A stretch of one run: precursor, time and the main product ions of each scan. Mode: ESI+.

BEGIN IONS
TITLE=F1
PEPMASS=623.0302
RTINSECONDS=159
331.9544 296
351.9603 220
393.9714 400
413.9769 191
455.9908 272
475.9954 283
477.9908 385
540.0073 712
558.0182 306
623.0323 999
END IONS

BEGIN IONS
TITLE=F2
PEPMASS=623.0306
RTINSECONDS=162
331.9525 221
351.9603 232
393.9715 408
413.9781 287
455.9885 309
475.9962 366
477.9911 421
540.0072 817
558.0143 256
623.0306 999
END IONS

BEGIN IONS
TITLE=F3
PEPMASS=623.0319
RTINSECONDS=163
331.9542 257
393.9714 364
413.9774 202
415.9758 209
455.9835 248
475.9932 307
477.9896 447
540.0063 664
558.0176 234
623.0317 999
END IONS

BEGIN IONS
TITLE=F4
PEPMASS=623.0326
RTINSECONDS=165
331.9552 269
351.9594 226
393.9720 417
413.9762 307
415.9738 225
455.9881 233
475.9945 319
477.9918 462
540.0062 950
623.0326 999
END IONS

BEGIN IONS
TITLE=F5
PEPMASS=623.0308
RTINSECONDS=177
331.9558 265
393.9713 486
413.9791 224
415.9706 175
455.9885 264
475.9937 265
477.9908 357
540.0075 668
558.0168 301
623.0300 999
END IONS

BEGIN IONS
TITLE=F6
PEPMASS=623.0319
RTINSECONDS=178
331.9526 332
351.9591 256
393.9713 321
415.9757 215
455.9886 301
475.9964 272
477.9919 346
540.0076 780
558.0182 284
623.0315 999
END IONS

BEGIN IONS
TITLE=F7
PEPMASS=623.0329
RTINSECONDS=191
331.9527 195
351.9633 193
393.9733 267
413.9789 222
455.9869 240
475.9935 273
477.9897 349
540.0056 675
558.0154 231
623.0316 999
END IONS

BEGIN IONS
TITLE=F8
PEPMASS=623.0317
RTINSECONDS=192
331.9539 220
393.9722 326
413.9784 231
415.9745 168
455.9889 256
475.9938 234
477.9912 389
540.0072 681
558.0184 231
623.0308 999
END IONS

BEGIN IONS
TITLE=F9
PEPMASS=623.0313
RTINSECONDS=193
331.9548 311
393.9714 427
413.9790 194
415.9727 239
455.9868 306
475.9938 328
477.9902 475
540.0051 779
558.0186 312
623.0312 999
END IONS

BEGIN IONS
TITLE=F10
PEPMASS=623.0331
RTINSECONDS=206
331.9544 320
351.9605 226
393.9714 422
415.9728 194
455.9888 253
475.9940 297
477.9897 420
540.0073 683
558.0177 297
623.0320 999
END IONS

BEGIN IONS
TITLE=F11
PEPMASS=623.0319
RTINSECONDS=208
289.9437 220
351.9604 210
393.9720 475
413.9783 253
455.9890 351
475.9962 328
477.9901 359
540.0060 750
558.0159 322
623.0317 999
END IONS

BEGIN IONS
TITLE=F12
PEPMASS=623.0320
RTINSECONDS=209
269.9393 185
331.9552 262
393.9704 365
413.9807 235
455.9876 256
475.9956 289
477.9878 351
540.0079 735
558.0175 268
623.0314 999
END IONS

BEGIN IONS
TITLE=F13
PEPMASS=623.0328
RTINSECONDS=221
331.9564 225
351.9607 226
393.9719 400
413.9769 235
455.9882 245
475.9937 294
477.9905 353
540.0069 737
558.0208 240
623.0314 999
END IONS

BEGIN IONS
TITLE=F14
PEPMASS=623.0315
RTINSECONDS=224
331.9542 297
393.9725 409
413.9770 217
415.9754 190
455.9870 299
475.9963 344
477.9896 380
540.0082 722
558.0185 326
623.0312 999
END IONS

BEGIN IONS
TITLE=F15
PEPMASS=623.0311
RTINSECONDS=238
289.9427 159
331.9545 234
393.9712 336
413.9769 232
455.9873 196
475.9933 212
477.9896 311
540.0062 671
558.0135 203
623.0295 999
END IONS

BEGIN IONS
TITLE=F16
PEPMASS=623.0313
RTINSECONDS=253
289.9436 165
331.9543 199
393.9703 366
413.9767 213
415.9745 237
455.9859 259
475.9932 246
477.9882 358
540.0062 710
623.0319 999
END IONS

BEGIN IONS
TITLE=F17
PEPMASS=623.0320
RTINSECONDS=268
331.9556 330
393.9707 447
413.9771 194
455.9886 175
475.9950 281
477.9893 480
540.0070 690
558.0190 242
623.0322 999
END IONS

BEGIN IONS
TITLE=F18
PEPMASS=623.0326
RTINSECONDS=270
289.9448 208
331.9543 342
393.9718 439
415.9724 235
455.9870 224
475.9932 269
477.9876 421
540.0070 731
558.0170 307
623.0317 999
END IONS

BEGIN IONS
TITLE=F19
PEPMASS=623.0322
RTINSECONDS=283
289.9449 227
331.9548 303
393.9704 295
413.9787 250
455.9902 334
475.9963 324
477.9917 474
540.0054 823
558.0198 244
623.0317 999
END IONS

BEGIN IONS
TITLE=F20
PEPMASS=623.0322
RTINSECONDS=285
331.9545 364
393.9699 431
413.9765 280
415.9737 261
455.9880 301
475.9937 304
477.9915 345
540.0066 858
558.0167 278
623.0300 999
END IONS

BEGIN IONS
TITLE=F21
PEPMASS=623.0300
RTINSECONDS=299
331.9534 242
351.9610 206
393.9711 436
413.9782 198
455.9891 242
475.9936 310
477.9911 339
540.0070 726
558.0167 348
623.0319 999
END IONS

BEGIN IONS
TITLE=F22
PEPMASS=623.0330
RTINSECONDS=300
331.9551 261
393.9720 395
413.9780 249
455.9893 195
475.9968 216
477.9890 497
540.0067 778
558.0203 289
623.0308 999
END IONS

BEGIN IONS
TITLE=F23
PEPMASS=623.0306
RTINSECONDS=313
331.9542 256
351.9615 173
393.9713 378
413.9786 252
455.9880 335
477.9894 414
540.0057 667
623.0327 999
END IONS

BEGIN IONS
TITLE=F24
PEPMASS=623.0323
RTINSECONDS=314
331.9549 292
393.9719 429
413.9759 209
415.9730 255
455.9900 216
475.9948 315
477.9881 358
540.0069 748
558.0182 272
623.0309 999
END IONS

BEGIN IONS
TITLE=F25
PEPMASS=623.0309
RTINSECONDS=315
289.9440 219
331.9550 226
393.9710 305
413.9755 262
455.9914 264
477.9898 418
540.0076 666
558.0172 321
623.0335 999
END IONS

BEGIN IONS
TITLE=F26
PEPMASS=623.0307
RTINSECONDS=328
331.9542 194
393.9706 411
415.9714 253
455.9881 277
475.9948 295
477.9880 358
540.0051 850
558.0190 288
623.0295 999
END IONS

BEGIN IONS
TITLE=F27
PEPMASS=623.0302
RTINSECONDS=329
331.9532 176
351.9601 201
393.9714 405
455.9889 282
475.9940 246
477.9915 365
540.0074 628
558.0168 268
623.0317 999
END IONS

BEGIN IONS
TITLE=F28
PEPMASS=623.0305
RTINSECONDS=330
331.9547 280
393.9698 415
413.9800 247
455.9881 270
475.9944 255
477.9910 322
540.0050 856
558.0180 296
623.0298 999
END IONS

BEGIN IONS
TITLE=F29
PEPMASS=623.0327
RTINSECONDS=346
289.9426 171
331.9528 239
393.9709 350
413.9767 259
475.9932 238
477.9884 457
540.0067 669
558.0167 191
623.0303 999
END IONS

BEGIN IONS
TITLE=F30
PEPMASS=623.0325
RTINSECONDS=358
393.9699 370
413.9747 224
455.9880 254
475.9956 220
477.9880 452
540.0068 627
558.0195 278
623.0338 999
END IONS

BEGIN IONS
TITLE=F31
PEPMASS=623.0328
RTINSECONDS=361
393.9705 452
455.9877 311
475.9926 314
477.9930 454
540.0082 912
623.0326 999
END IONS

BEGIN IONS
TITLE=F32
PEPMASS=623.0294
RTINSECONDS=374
331.9555 255
351.9608 170
393.9737 297
455.9867 259
475.9946 311
477.9882 438
540.0059 637
558.0161 269
623.0302 999
END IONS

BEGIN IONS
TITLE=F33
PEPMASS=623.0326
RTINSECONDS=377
331.9550 240
393.9706 399
413.9779 271
455.9861 308
475.9938 314
477.9914 334
540.0059 771
558.0180 312
623.0317 999
END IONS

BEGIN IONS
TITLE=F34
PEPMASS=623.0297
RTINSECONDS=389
331.9547 227
351.9617 178
393.9709 308
413.9772 214
455.9878 230
475.9924 269
477.9904 300
540.0054 702
558.0161 226
623.0345 999
END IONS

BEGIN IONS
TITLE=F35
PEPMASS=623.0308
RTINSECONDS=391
269.9375 251
393.9700 448
413.9795 264
455.9886 358
475.9986 369
477.9886 369
540.0051 900
558.0151 270
623.0308 999
END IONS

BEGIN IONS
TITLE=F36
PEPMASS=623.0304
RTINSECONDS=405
289.9459 232
393.9728 353
455.9883 286
475.9938 339
477.9905 500
540.0058 831
558.0166 259
623.0314 999
END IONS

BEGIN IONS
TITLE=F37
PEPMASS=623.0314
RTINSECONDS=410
331.9520 285
351.9623 288
393.9707 406
413.9787 250
455.9891 261
475.9922 379
477.9879 440
540.0066 864
623.0291 999
END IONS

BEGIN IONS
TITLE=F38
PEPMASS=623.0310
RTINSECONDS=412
331.9539 297
393.9701 518
415.9735 290
475.9930 338
477.9913 456
540.0034 833
558.0164 279
623.0281 999
END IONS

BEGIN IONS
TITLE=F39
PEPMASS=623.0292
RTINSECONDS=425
351.9578 183
393.9709 271
413.9768 270
455.9832 250
475.9943 307
477.9901 323
540.0055 690
623.0314 999
END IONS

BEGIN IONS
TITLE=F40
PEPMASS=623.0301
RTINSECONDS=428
393.9690 376
455.9870 233
475.9941 255
477.9899 378
540.0056 793
558.0169 253
623.0301 999
END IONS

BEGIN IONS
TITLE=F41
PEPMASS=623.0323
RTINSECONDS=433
331.9519 375
393.9724 494
477.9903 532
540.0070 892
558.0168 395
623.0322 999
END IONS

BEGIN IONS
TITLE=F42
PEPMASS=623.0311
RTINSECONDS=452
393.9720 426
455.9883 334
475.9916 361
477.9903 371
540.0068 803
558.0127 388
623.0297 999
END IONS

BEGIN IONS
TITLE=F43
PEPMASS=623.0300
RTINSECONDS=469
393.9717 399
455.9894 296
477.9900 297
540.0062 627
623.0319 999
END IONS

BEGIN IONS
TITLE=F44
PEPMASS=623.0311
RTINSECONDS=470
393.9697 431
455.9853 233
475.9959 275
477.9907 486
540.0054 644
558.0173 246
623.0305 999
END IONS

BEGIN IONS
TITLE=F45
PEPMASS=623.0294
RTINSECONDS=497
331.9518 232
393.9702 350
413.9787 295
455.9885 283
475.9913 344
477.9896 337
540.0045 698
623.0294 999
END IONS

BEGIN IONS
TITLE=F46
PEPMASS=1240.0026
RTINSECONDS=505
1239.2529 229
1239.5045 560
1239.7560 859
1240.0048 999
1240.2566 807
END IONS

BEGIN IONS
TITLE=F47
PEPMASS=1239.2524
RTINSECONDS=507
1239.2540 407
1239.5068 999
END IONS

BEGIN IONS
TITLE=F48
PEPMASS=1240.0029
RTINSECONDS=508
1239.2500 203
1239.5032 567
1239.7551 942
1240.0054 999
1240.2532 856
END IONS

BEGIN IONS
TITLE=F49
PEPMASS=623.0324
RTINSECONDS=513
331.9526 288
393.9707 367
413.9780 318
477.9898 432
540.0048 730
623.0309 999
END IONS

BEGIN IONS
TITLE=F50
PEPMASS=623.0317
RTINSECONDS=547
331.9530 262
393.9698 445
413.9771 271
415.9716 243
455.9875 325
475.9936 374
477.9895 501
540.0065 999
558.0181 308
623.0317 343
END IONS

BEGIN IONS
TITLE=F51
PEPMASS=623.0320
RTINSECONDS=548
331.9532 350
393.9727 390
413.9756 268
415.9724 264
477.9900 348
540.0056 732
623.0330 999
END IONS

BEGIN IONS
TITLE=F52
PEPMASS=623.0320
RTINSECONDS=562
331.9533 262
393.9691 312
413.9765 221
455.9881 237
475.9922 301
477.9871 378
540.0031 590
623.0321 999
END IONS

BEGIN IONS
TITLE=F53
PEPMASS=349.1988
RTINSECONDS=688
91.0550 83
93.0704 101
95.0858 84
105.0702 81
131.0858 109
147.1168 106
173.1332 96
215.1800 139
257.1895 121
349.1982 999
END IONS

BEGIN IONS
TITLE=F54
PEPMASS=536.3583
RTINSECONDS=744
86.0962 46
104.1071 999
132.1028 214
536.3572 539
END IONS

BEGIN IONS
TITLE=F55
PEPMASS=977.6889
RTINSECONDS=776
86.0965 32
104.1071 999
105.1106 55
184.0734 317
482.3607 811
483.3639 230
484.3669 35
496.3400 269
497.3441 67
977.6902 637
END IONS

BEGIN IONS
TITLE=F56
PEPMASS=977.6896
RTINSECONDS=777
104.1072 999
105.1104 63
184.0734 354
482.3607 985
483.3643 255
484.3675 39
496.3396 341
497.3425 82
977.6909 801
END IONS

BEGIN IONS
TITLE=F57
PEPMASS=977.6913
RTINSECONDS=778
86.0966 32
104.1070 999
105.1102 50
184.0734 325
482.3605 843
483.3645 220
484.3673 34
496.3402 262
497.3435 61
977.6907 653
END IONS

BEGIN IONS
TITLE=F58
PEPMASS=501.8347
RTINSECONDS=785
86.0973 197
104.1073 999
105.1109 68
146.9815 98
184.0728 47
361.2714 118
362.2774 40
445.2687 554
446.2733 69
501.8348 218
END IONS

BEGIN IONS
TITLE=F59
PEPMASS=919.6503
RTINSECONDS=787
104.1072 448
184.0740 35
482.3599 999
483.3637 235
484.3653 33
END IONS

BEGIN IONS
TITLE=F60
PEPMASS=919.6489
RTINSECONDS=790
104.1071 489
184.0732 49
482.3596 999
483.3633 244
484.3665 33
END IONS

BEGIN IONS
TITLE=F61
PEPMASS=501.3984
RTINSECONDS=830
144.1023 48
236.1492 999
237.1528 110
361.2734 86
501.3965 192
END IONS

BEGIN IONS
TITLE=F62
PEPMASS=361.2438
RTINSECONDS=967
102.9525 108
104.9683 389
122.9783 124
123.0806 54
361.2439 999
END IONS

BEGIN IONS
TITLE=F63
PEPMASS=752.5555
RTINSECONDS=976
93.0703 122
95.0856 159
168.0782 296
184.0730 999
294.3157 147
361.2729 552
362.2749 115
392.2914 353
611.5360 154
752.5543 601
END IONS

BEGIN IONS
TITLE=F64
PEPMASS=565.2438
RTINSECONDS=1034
104.1066 56
121.1004 44
184.0739 74
452.2217 81
503.2435 139
521.2545 107
537.2499 76
565.2416 999
END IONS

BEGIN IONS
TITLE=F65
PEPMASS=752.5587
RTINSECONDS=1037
81.0699 203
95.0856 257
119.0857 183
168.0780 333
184.0732 999
361.2733 959
362.2772 201
392.2916 559
611.5383 213
752.5547 863
END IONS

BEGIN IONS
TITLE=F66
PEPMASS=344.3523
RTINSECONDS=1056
74.0605 284
344.3524 999
END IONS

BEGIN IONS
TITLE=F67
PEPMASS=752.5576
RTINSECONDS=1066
93.0699 198
95.0857 237
119.0855 190
168.0781 211
184.0731 670
361.2735 999
362.2766 209
392.2917 615
611.5374 241
752.5546 941
END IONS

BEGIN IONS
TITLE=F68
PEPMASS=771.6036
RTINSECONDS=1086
86.0966 49
124.9998 40
184.0732 999
185.0763 123
186.0776 33
768.5852 101
769.5893 117
END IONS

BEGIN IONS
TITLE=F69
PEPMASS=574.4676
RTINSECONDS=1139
86.0964 50
104.1071 999
105.1093 55
132.1014 249
574.4645 673
END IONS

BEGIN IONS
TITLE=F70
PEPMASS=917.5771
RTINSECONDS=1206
551.2664 68
552.2725 68
565.2476 69
579.2610 182
580.2628 106
607.2543 82
621.2700 76
639.2803 255
640.2832 95
917.5757 999
END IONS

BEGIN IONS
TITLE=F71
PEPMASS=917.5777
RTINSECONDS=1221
551.2667 46
552.2729 92
565.2468 85
579.2604 213
580.2652 124
607.2547 96
621.2720 89
639.2809 286
640.2850 100
917.5763 999
END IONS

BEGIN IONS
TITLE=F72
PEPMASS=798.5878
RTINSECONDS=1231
86.0964 41
104.1069 173
124.9997 34
132.1022 48
184.0732 999
185.0763 84
796.6160 154
798.5848 172
END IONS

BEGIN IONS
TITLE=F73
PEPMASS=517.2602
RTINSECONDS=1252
488.2204 149
517.2594 999
END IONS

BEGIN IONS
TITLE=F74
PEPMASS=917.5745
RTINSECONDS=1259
503.2444 56
552.2709 101
565.2451 138
579.2596 283
580.2643 143
607.2543 113
639.2795 273
640.2832 113
885.5502 56
917.5750 999
END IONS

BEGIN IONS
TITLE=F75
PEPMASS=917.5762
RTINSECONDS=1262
503.2440 68
552.2722 108
565.2441 124
566.2464 54
579.2598 276
580.2657 131
607.2538 111
639.2805 283
640.2858 96
917.5754 999
END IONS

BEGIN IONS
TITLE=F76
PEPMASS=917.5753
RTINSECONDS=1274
503.2443 70
521.2535 67
552.2729 120
565.2446 147
579.2600 305
580.2649 169
607.2542 136
639.2810 306
640.2845 118
917.5753 999
END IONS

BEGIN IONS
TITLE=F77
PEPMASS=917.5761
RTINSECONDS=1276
503.2446 115
521.2539 89
552.2726 198
565.2450 242
579.2602 497
580.2647 258
607.2546 216
639.2817 406
640.2848 164
917.5760 999
END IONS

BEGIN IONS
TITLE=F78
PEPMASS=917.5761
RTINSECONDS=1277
503.2439 128
521.2546 89
552.2731 172
565.2448 194
579.2602 451
580.2648 224
607.2546 179
639.2813 360
640.2854 151
917.5762 999
END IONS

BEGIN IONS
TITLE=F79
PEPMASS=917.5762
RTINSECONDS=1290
503.2435 72
552.2730 120
565.2438 132
579.2595 308
580.2633 154
607.2539 154
639.2807 273
640.2830 97
885.5472 66
917.5756 999
END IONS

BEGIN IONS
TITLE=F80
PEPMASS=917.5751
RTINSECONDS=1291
503.2442 73
552.2723 128
565.2444 145
579.2595 304
580.2640 160
607.2549 157
639.2805 297
640.2831 112
885.5494 60
917.5746 999
END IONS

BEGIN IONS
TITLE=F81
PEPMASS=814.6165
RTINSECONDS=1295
104.1071 40
146.9818 86
184.0737 428
185.0755 53
276.2682 194
794.6483 98
814.6169 999
END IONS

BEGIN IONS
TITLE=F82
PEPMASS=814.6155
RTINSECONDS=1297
86.0964 34
146.9810 70
184.0730 442
185.0773 46
276.2693 150
794.6464 70
814.6170 999
END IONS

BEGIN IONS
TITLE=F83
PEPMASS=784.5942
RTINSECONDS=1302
124.9992 31
184.0730 999
185.0766 68
236.1489 38
782.5692 42
784.5974 245
END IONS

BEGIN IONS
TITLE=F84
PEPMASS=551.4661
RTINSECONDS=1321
111.0441 103
137.0595 848
138.0627 69
231.1736 82
249.1863 86
276.2682 73
277.1790 999
278.1833 161
519.4383 165
520.4412 70
END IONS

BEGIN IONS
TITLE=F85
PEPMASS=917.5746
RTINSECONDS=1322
503.2437 67
551.2655 185
552.2715 193
565.2446 113
579.2596 220
580.2642 114
607.2543 128
639.2808 216
640.2838 80
917.5756 999
END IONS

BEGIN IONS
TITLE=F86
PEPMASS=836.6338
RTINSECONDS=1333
144.1029 41
184.0733 999
185.0763 53
236.1490 192
522.3802 265
523.3821 73
550.4106 84
834.5982 53
836.6359 814
END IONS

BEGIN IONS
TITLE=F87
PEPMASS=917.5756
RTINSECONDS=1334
551.2643 626
552.2702 554
553.2737 148
565.2433 195
579.2596 436
580.2639 224
607.2537 278
639.2803 436
640.2838 162
917.5751 999
END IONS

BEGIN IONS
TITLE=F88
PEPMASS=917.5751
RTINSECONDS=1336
551.2641 681
552.2701 588
553.2740 154
565.2438 216
579.2590 481
580.2634 230
607.2537 305
639.2800 472
640.2839 181
917.5747 999
END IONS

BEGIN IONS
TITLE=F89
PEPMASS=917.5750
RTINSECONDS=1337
551.2646 662
552.2706 549
553.2745 150
565.2438 206
579.2591 460
580.2639 216
607.2538 294
639.2802 454
640.2844 185
917.5753 999
END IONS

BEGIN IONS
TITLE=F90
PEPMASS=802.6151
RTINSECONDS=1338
86.0968 36
104.1069 999
105.1107 51
132.1016 316
178.1083 68
184.0731 115
800.6005 310
802.6150 934
END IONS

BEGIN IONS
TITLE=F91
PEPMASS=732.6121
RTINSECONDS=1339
81.0698 115
85.0283 576
93.0701 91
95.0855 183
107.0856 94
109.1011 79
121.1010 111
144.1017 97
730.5963 216
732.6099 999
END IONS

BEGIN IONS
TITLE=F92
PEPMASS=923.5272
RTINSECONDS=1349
593.1960 110
625.2195 732
626.2231 287
627.2202 259
628.2229 106
643.2302 266
644.2355 120
920.5852 437
921.5245 999
923.5263 523
END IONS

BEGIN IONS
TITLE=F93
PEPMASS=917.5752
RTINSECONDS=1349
551.2643 571
552.2706 504
553.2745 132
565.2440 202
579.2592 469
580.2638 227
607.2537 274
639.2805 443
640.2843 176
917.5759 999
END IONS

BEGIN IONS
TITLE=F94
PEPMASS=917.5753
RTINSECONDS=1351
551.2648 564
552.2711 503
553.2747 132
565.2441 214
579.2596 486
580.2640 231
607.2540 278
639.2814 451
640.2852 177
917.5750 999
END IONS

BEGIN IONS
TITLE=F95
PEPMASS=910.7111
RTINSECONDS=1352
104.1070 438
105.1099 20
132.1016 147
178.1079 33
910.7078 999
END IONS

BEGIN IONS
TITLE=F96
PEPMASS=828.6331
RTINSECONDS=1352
86.0951 29
104.1069 682
105.1095 64
132.1017 240
178.1098 36
184.0728 71
828.6304 999
END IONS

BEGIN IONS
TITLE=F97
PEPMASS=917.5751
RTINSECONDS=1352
551.2645 505
552.2704 453
553.2744 118
565.2440 185
579.2598 416
580.2645 217
607.2542 249
639.2805 410
640.2842 160
917.5750 999
END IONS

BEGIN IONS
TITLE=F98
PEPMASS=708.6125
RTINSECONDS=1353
81.0692 72
85.0284 999
86.0318 50
95.0856 94
97.1015 41
109.1010 68
135.1168 49
144.1017 107
706.5964 455
708.6089 849
END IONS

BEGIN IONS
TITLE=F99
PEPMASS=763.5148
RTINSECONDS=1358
86.0967 45
101.0709 923
102.0745 32
124.9997 41
184.0728 999
760.5997 41
761.6035 35
END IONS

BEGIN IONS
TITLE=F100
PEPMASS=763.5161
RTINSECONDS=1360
86.0966 38
101.0708 964
102.0742 39
104.1070 35
124.9999 42
184.0728 999
760.6033 42
761.6057 31
END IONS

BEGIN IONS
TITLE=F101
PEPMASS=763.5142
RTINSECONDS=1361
86.0963 49
101.0709 899
102.0739 31
125.0002 31
184.0730 999
760.6036 39
761.6010 42
END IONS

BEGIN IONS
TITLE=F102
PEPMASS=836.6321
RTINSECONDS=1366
86.0962 37
184.0731 999
185.0765 38
236.1487 116
522.3784 100
834.6001 72
836.6337 450
END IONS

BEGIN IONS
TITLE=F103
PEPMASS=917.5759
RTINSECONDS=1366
503.2442 63
551.2647 219
552.2706 209
565.2433 113
579.2591 230
580.2640 131
607.2545 131
639.2803 253
640.2831 92
917.5746 999
END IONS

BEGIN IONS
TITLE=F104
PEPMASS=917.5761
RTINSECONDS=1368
503.2444 68
551.2656 225
552.2717 208
565.2440 116
579.2600 252
580.2653 128
607.2546 141
639.2806 254
640.2845 90
917.5750 999
END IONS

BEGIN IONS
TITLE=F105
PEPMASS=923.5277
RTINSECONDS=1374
593.1961 102
625.2206 645
626.2234 235
627.2187 235
642.2219 94
643.2307 297
644.2349 96
920.5837 220
921.5250 999
923.5251 459
END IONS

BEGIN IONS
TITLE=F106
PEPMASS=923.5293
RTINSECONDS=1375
593.1942 94
625.2198 666
626.2255 218
627.2180 279
643.2313 275
644.2310 110
645.2297 118
920.5833 216
921.5242 999
923.5248 520
END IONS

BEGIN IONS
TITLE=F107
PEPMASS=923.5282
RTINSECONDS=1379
583.2094 91
593.1950 101
625.2202 603
626.2247 287
627.2195 240
643.2298 275
644.2339 111
920.5836 215
921.5258 999
923.5253 504
END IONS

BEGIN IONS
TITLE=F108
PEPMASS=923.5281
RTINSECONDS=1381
583.2078 102
593.1954 110
625.2193 658
626.2224 269
627.2181 261
643.2300 308
644.2309 149
920.5832 225
921.5251 999
923.5248 494
END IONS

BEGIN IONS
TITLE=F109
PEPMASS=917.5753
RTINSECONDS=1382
503.2431 69
551.2643 174
552.2712 198
565.2444 115
579.2589 263
580.2643 130
607.2531 135
639.2804 262
640.2837 99
917.5746 999
END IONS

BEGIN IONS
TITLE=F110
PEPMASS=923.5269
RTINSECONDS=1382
583.2096 104
593.1962 114
625.2200 569
626.2236 263
627.2184 265
643.2299 230
644.2328 112
920.5849 206
921.5256 999
923.5261 458
END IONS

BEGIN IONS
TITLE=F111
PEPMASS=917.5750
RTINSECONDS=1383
503.2440 67
551.2652 189
552.2715 199
565.2451 128
579.2596 273
580.2643 142
607.2539 158
639.2810 273
640.2831 105
917.5762 999
END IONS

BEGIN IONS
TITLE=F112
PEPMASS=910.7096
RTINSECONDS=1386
104.1071 525
105.1098 40
132.1018 164
907.6779 62
910.7078 999
END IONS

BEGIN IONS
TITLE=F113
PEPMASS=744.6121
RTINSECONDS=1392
86.0963 53
184.0729 999
185.0767 61
460.3990 202
461.4025 70
742.5723 77
744.6097 359
END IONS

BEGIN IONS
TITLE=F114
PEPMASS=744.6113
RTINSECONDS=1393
86.0960 50
124.9992 37
184.0731 999
185.0763 37
460.3990 227
461.4018 56
742.5710 58
744.6108 326
END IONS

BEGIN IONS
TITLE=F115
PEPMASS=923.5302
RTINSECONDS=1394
593.1927 115
625.2209 686
626.2230 295
627.2197 245
643.2296 306
644.2323 127
645.2291 115
920.5850 252
921.5267 999
923.5256 497
END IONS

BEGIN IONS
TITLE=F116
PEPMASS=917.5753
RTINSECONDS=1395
503.2443 108
551.2655 343
552.2711 341
565.2440 175
579.2603 383
580.2643 183
607.2541 208
639.2808 388
640.2849 149
917.5746 999
END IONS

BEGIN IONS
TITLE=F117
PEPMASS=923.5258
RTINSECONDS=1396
625.2200 665
626.2238 274
627.2175 262
642.2226 100
643.2295 295
644.2319 120
645.2321 120
920.5843 291
921.5255 999
923.5267 500
END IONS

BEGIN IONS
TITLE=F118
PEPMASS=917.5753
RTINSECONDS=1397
551.2650 227
552.2709 227
565.2440 111
579.2596 252
580.2645 125
607.2540 147
621.2704 70
639.2798 260
640.2836 106
917.5750 999
END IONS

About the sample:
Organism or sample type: Orbicella faveolata
Instrument: impact II
Preparation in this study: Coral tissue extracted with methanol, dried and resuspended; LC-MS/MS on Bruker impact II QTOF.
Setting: Sand
Material: coral tissue extract
Time: Winter
Health: SCTLD present
Data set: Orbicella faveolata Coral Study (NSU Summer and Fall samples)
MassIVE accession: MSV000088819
